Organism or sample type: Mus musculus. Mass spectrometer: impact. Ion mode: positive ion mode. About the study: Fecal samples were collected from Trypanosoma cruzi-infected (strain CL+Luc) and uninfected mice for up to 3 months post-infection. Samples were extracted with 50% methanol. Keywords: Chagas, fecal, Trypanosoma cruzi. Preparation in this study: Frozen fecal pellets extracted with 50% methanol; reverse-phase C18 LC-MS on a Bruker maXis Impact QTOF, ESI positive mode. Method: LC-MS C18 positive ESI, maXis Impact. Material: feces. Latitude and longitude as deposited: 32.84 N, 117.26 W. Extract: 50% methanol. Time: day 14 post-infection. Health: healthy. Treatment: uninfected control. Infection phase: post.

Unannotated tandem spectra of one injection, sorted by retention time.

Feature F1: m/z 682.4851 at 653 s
| m/z | rel. int. |
|---|---|
| 409.268 | 74 |
| 431.280 | 81 |
| 433.281 | 56 |
| 447.293 | 88 |
| 460.302 | 68 |
| 467.310 | 57 |
| 489.322 | 64 |
| 505.335 | 78 |
| 607.403 | 54 |
| 679.460 | 100 |
| 680.466 | 66 |

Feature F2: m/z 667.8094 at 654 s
| m/z | rel. int. |
|---|---|
| 117.095 | 75 |
| 157.126 | 53 |
| 175.136 | 72 |
| 233.175 | 48 |
| 313.200 | 50 |
| 380.247 | 61 |
| 389.253 | 75 |
| 409.270 | 86 |
| 438.290 | 90 |
| 447.294 | 100 |
| 467.311 | 73 |
| 496.332 | 79 |
| 496.829 | 47 |
| 505.337 | 83 |
| 563.377 | 78 |
| 621.422 | 86 |
| 648.109 | 88 |
| 648.440 | 67 |

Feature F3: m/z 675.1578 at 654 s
| m/z | rel. int. |
|---|---|
| 117.095 | 54 |
| 373.238 | 58 |
| 375.239 | 55 |
| 380.247 | 48 |
| 389.251 | 62 |
| 402.262 | 57 |
| 409.270 | 85 |
| 431.280 | 91 |
| 431.782 | 43 |
| 433.278 | 65 |
| 438.290 | 100 |
| 447.294 | 61 |
| 460.304 | 98 |
| 467.309 | 94 |
| 489.324 | 83 |
| 496.331 | 64 |
| 496.832 | 51 |
| 518.344 | 69 |

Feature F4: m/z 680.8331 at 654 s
| m/z | rel. int. |
|---|---|
| 389.252 | 14 |
| 431.282 | 15 |
| 438.289 | 15 |
| 447.292 | 17 |
| 460.301 | 12 |
| 505.333 | 12 |
| 549.358 | 12 |
| 563.378 | 12 |
| 621.419 | 14 |
| 665.450 | 15 |
| 677.458 | 56 |
| 677.709 | 100 |
| 677.791 | 14 |
| 677.960 | 78 |
| 678.210 | 35 |
| 678.456 | 30 |
| 678.702 | 21 |
| 678.949 | 12 |

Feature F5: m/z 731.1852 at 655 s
| m/z | rel. int. |
|---|---|
| 117.096 | 49 |
| 175.135 | 35 |
| 186.127 | 33 |
| 438.291 | 41 |
| 446.284 | 36 |
| 447.293 | 39 |
| 467.311 | 47 |
| 504.331 | 44 |
| 562.365 | 34 |
| 563.381 | 57 |
| 679.453 | 36 |
| 682.132 | 97 |
| 682.467 | 100 |
| 682.795 | 60 |
| 696.459 | 32 |
| 711.486 | 33 |
| 711.823 | 40 |
| 729.487 | 33 |

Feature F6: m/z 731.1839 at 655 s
| m/z | rel. int. |
|---|---|
| 117.094 | 58 |
| 233.179 | 35 |
| 389.254 | 38 |
| 424.275 | 37 |
| 446.284 | 34 |
| 447.291 | 53 |
| 475.306 | 34 |
| 504.329 | 51 |
| 505.339 | 46 |
| 533.856 | 36 |
| 562.374 | 32 |
| 563.378 | 32 |
| 621.416 | 51 |
| 682.465 | 100 |
| 682.804 | 83 |
| 711.812 | 32 |
| 714.493 | 37 |
| 728.493 | 39 |

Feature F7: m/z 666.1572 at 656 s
| m/z | rel. int. |
|---|---|
| 117.093 | 49 |
| 380.247 | 37 |
| 389.253 | 54 |
| 409.267 | 62 |
| 409.772 | 30 |
| 438.291 | 56 |
| 438.791 | 42 |
| 447.295 | 100 |
| 467.311 | 66 |
| 467.811 | 32 |
| 496.332 | 46 |
| 505.335 | 59 |
| 525.854 | 30 |
| 563.377 | 59 |
| 621.416 | 72 |
| 662.782 | 54 |
| 663.120 | 75 |
| 663.450 | 81 |

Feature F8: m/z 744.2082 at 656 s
| m/z | rel. int. |
|---|---|
| 409.266 | 24 |
| 438.288 | 25 |
| 439.282 | 34 |
| 447.298 | 21 |
| 468.300 | 35 |
| 497.326 | 25 |
| 621.416 | 20 |
| 667.454 | 21 |
| 667.790 | 35 |
| 668.127 | 30 |
| 682.462 | 27 |
| 682.804 | 21 |
| 737.504 | 25 |
| 740.497 | 79 |
| 740.836 | 100 |
| 741.168 | 83 |
| 741.501 | 43 |
| 741.843 | 22 |

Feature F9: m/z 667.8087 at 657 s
| m/z | rel. int. |
|---|---|
| 117.094 | 51 |
| 380.250 | 60 |
| 389.254 | 90 |
| 409.269 | 94 |
| 438.289 | 100 |
| 447.294 | 96 |
| 467.309 | 78 |
| 496.333 | 72 |
| 505.336 | 70 |
| 525.357 | 51 |
| 563.376 | 82 |
| 621.421 | 99 |

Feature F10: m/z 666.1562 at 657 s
| m/z | rel. int. |
|---|---|
| 117.095 | 46 |
| 175.137 | 39 |
| 371.245 | 33 |
| 380.248 | 63 |
| 389.252 | 77 |
| 409.271 | 83 |
| 438.291 | 90 |
| 438.790 | 47 |
| 447.295 | 100 |
| 467.310 | 65 |
| 496.331 | 52 |
| 505.337 | 81 |
| 525.352 | 51 |
| 563.379 | 66 |
| 621.421 | 81 |
| 662.788 | 55 |
| 663.124 | 58 |
| 663.454 | 44 |

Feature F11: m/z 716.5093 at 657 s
| m/z | rel. int. |
|---|---|
| 99.084 | 14 |
| 117.094 | 18 |
| 409.269 | 13 |
| 447.291 | 14 |
| 482.315 | 14 |
| 621.417 | 13 |
| 667.467 | 21 |
| 667.794 | 35 |
| 668.127 | 22 |
| 679.458 | 14 |
| 696.811 | 26 |
| 697.147 | 47 |
| 713.983 | 61 |
| 714.161 | 14 |
| 714.234 | 100 |
| 714.486 | 81 |
| 714.733 | 53 |
| 714.977 | 41 |

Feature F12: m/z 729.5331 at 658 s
| m/z | rel. int. |
|---|---|
| 117.094 | 30 |
| 175.135 | 27 |
| 380.249 | 27 |
| 389.250 | 29 |
| 409.269 | 30 |
| 417.269 | 43 |
| 496.334 | 25 |
| 504.331 | 29 |
| 563.375 | 30 |
| 679.465 | 24 |
| 682.135 | 39 |
| 682.466 | 49 |
| 682.796 | 24 |
| 725.823 | 40 |
| 725.988 | 31 |
| 726.159 | 76 |
| 726.490 | 100 |
| 726.833 | 62 |

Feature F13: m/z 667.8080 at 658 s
| m/z | rel. int. |
|---|---|
| 117.095 | 54 |
| 380.249 | 64 |
| 389.253 | 100 |
| 409.270 | 92 |
| 438.291 | 100 |
| 447.295 | 99 |
| 467.313 | 86 |
| 467.815 | 50 |
| 496.334 | 69 |
| 496.836 | 49 |
| 505.337 | 77 |
| 525.353 | 48 |
| 563.380 | 75 |
| 621.420 | 85 |

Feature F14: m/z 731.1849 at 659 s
| m/z | rel. int. |
|---|---|
| 438.290 | 71 |
| 446.288 | 67 |
| 447.296 | 64 |
| 475.308 | 100 |
| 505.333 | 66 |
| 563.378 | 65 |
| 621.421 | 88 |
| 679.464 | 79 |

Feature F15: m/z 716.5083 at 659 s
| m/z | rel. int. |
|---|---|
| 117.096 | 24 |
| 175.137 | 18 |
| 409.271 | 19 |
| 447.298 | 19 |
| 467.311 | 28 |
| 482.316 | 24 |
| 505.340 | 20 |
| 511.336 | 29 |
| 667.458 | 31 |
| 667.795 | 27 |
| 668.130 | 26 |
| 679.454 | 19 |
| 696.812 | 20 |
| 713.985 | 55 |
| 714.234 | 100 |
| 714.487 | 94 |
| 714.738 | 68 |
| 714.986 | 33 |

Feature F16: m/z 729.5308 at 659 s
| m/z | rel. int. |
|---|---|
| 117.094 | 33 |
| 388.247 | 29 |
| 409.270 | 31 |
| 417.266 | 30 |
| 446.289 | 28 |
| 447.297 | 46 |
| 467.310 | 31 |
| 504.333 | 51 |
| 533.353 | 33 |
| 563.382 | 31 |
| 667.795 | 29 |
| 682.138 | 30 |
| 682.469 | 33 |
| 725.824 | 79 |
| 726.002 | 37 |
| 726.161 | 100 |
| 726.492 | 99 |
| 726.835 | 45 |

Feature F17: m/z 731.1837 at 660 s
| m/z | rel. int. |
|---|---|
| 117.095 | 66 |
| 175.135 | 64 |
| 380.247 | 86 |
| 389.255 | 77 |
| 409.270 | 72 |
| 446.287 | 66 |
| 447.293 | 94 |
| 467.312 | 100 |
| 496.335 | 65 |
| 504.329 | 78 |
| 533.352 | 65 |
| 562.374 | 68 |
| 621.424 | 97 |
| 667.456 | 67 |
| 667.796 | 80 |
| 679.459 | 64 |
| 716.497 | 90 |
| 729.494 | 82 |

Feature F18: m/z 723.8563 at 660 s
| m/z | rel. int. |
|---|---|
| 117.095 | 13 |
| 175.136 | 14 |
| 409.271 | 19 |
| 417.269 | 22 |
| 438.292 | 16 |
| 446.288 | 18 |
| 447.296 | 17 |
| 463.291 | 12 |
| 475.309 | 22 |
| 667.461 | 67 |
| 667.795 | 100 |
| 668.130 | 54 |
| 668.461 | 26 |
| 682.465 | 15 |
| 701.487 | 16 |
| 701.821 | 21 |
| 721.488 | 14 |
| 721.824 | 13 |

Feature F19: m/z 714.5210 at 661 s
| m/z | rel. int. |
|---|---|
| 117.094 | 33 |
| 389.254 | 29 |
| 409.268 | 30 |
| 447.297 | 42 |
| 453.300 | 46 |
| 467.315 | 37 |
| 482.320 | 32 |
| 505.341 | 34 |
| 511.344 | 31 |
| 621.418 | 30 |
| 667.463 | 95 |
| 667.797 | 83 |
| 668.125 | 73 |
| 679.466 | 37 |
| 709.475 | 34 |
| 711.484 | 49 |
| 711.821 | 100 |
| 712.150 | 60 |

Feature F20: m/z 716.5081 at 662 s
| m/z | rel. int. |
|---|---|
| 117.095 | 39 |
| 380.251 | 37 |
| 424.275 | 29 |
| 438.295 | 32 |
| 447.298 | 29 |
| 453.300 | 34 |
| 467.311 | 31 |
| 482.318 | 48 |
| 505.338 | 35 |
| 511.342 | 34 |
| 667.458 | 36 |
| 667.791 | 45 |
| 679.467 | 30 |
| 713.982 | 63 |
| 714.237 | 100 |
| 714.488 | 97 |
| 714.737 | 53 |
| 714.989 | 35 |

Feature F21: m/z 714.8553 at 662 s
| m/z | rel. int. |
|---|---|
| 380.250 | 35 |
| 389.255 | 36 |
| 409.270 | 43 |
| 424.277 | 56 |
| 438.289 | 39 |
| 447.297 | 50 |
| 453.300 | 39 |
| 467.309 | 38 |
| 482.319 | 49 |
| 511.338 | 36 |
| 621.417 | 37 |
| 667.463 | 55 |
| 667.800 | 100 |
| 668.133 | 60 |
| 679.459 | 54 |
| 709.476 | 43 |
| 711.483 | 51 |
| 711.826 | 47 |

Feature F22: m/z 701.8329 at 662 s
| m/z | rel. int. |
|---|---|
| 108.088 | 24 |
| 115.078 | 22 |
| 117.095 | 29 |
| 132.107 | 21 |
| 380.250 | 21 |
| 447.295 | 37 |
| 460.302 | 26 |
| 505.338 | 23 |
| 679.477 | 20 |
| 682.136 | 100 |
| 682.203 | 25 |
| 682.470 | 85 |
| 682.805 | 88 |
| 698.976 | 29 |
| 699.229 | 44 |
| 699.479 | 33 |
| 699.726 | 31 |
| 699.976 | 20 |

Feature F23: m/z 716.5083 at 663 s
| m/z | rel. int. |
|---|---|
| 117.094 | 26 |
| 361.220 | 27 |
| 395.255 | 30 |
| 409.269 | 29 |
| 424.275 | 31 |
| 438.290 | 31 |
| 447.296 | 33 |
| 453.299 | 34 |
| 505.338 | 25 |
| 563.383 | 25 |
| 667.797 | 33 |
| 679.466 | 26 |
| 709.473 | 27 |
| 713.985 | 61 |
| 714.236 | 100 |
| 714.484 | 94 |
| 714.734 | 62 |
| 714.985 | 36 |

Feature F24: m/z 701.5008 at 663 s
| m/z | rel. int. |
|---|---|
| 117.095 | 49 |
| 132.105 | 37 |
| 175.137 | 55 |
| 431.283 | 42 |
| 438.295 | 40 |
| 447.296 | 41 |
| 505.339 | 60 |
| 518.342 | 40 |
| 665.450 | 47 |
| 679.467 | 47 |
| 682.137 | 91 |
| 682.467 | 100 |
| 682.808 | 51 |
| 698.483 | 40 |
| 698.977 | 42 |
| 699.224 | 83 |
| 699.477 | 36 |
| 699.751 | 44 |

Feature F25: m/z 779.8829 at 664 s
| m/z | rel. int. |
|---|---|
| 87.048 | 38 |
| 371.245 | 35 |
| 389.250 | 45 |
| 438.288 | 40 |
| 453.298 | 43 |
| 467.311 | 40 |
| 505.332 | 55 |
| 584.889 | 41 |
| 667.469 | 77 |
| 667.806 | 38 |
| 668.127 | 38 |
| 701.474 | 46 |
| 716.154 | 100 |
| 716.495 | 91 |
| 716.827 | 81 |
| 730.834 | 67 |
| 731.156 | 52 |
| 764.859 | 38 |

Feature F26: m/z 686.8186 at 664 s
| m/z | rel. int. |
|---|---|
| 157.127 | 3 |
| 621.428 | 4 |
| 666.711 | 4 |
| 667.460 | 89 |
| 667.793 | 100 |
| 668.129 | 61 |
| 668.462 | 20 |
| 668.801 | 5 |
| 670.952 | 6 |
| 671.200 | 4 |
| 671.453 | 5 |
| 671.703 | 3 |
| 679.472 | 5 |
| 682.804 | 3 |
| 683.139 | 28 |
| 683.472 | 19 |
| 683.806 | 8 |
| 684.140 | 5 |

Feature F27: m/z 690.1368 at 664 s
| m/z | rel. int. |
|---|---|
| 467.314 | 2 |
| 667.460 | 60 |
| 667.794 | 73 |
| 668.129 | 50 |
| 668.462 | 21 |
| 668.796 | 8 |
| 671.200 | 2 |
| 671.458 | 2 |
| 686.472 | 20 |
| 686.808 | 79 |
| 687.142 | 100 |
| 687.476 | 54 |
| 687.810 | 23 |
| 687.981 | 3 |
| 688.142 | 9 |
| 688.230 | 4 |
| 688.477 | 8 |

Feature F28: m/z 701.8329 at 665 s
| m/z | rel. int. |
|---|---|
| 117.094 | 77 |
| 157.125 | 48 |
| 389.252 | 63 |
| 409.270 | 80 |
| 431.285 | 55 |
| 433.284 | 52 |
| 438.296 | 77 |
| 447.297 | 57 |
| 460.305 | 76 |
| 467.314 | 61 |
| 489.324 | 66 |
| 496.334 | 70 |
| 505.338 | 55 |
| 563.381 | 48 |
| 621.422 | 55 |
| 679.462 | 74 |
| 682.470 | 100 |
| 699.229 | 54 |

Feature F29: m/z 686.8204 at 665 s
| m/z | rel. int. |
|---|---|
| 409.266 | 8 |
| 438.288 | 5 |
| 447.296 | 5 |
| 467.818 | 6 |
| 496.332 | 6 |
| 525.353 | 5 |
| 563.385 | 6 |
| 667.461 | 89 |
| 667.794 | 100 |
| 668.129 | 64 |
| 668.459 | 25 |
| 668.796 | 6 |
| 671.202 | 7 |
| 671.450 | 5 |
| 682.806 | 6 |
| 683.140 | 26 |
| 683.475 | 16 |
| 683.814 | 7 |

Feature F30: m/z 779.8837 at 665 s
| m/z | rel. int. |
|---|---|
| 117.095 | 48 |
| 431.285 | 46 |
| 438.288 | 74 |
| 461.301 | 44 |
| 490.314 | 87 |
| 504.331 | 47 |
| 667.455 | 63 |
| 667.801 | 100 |
| 701.485 | 48 |
| 701.821 | 68 |
| 716.153 | 52 |
| 716.494 | 99 |
| 716.837 | 62 |
| 730.844 | 53 |
| 731.500 | 70 |
| 737.501 | 46 |
| 764.854 | 55 |
| 776.534 | 48 |
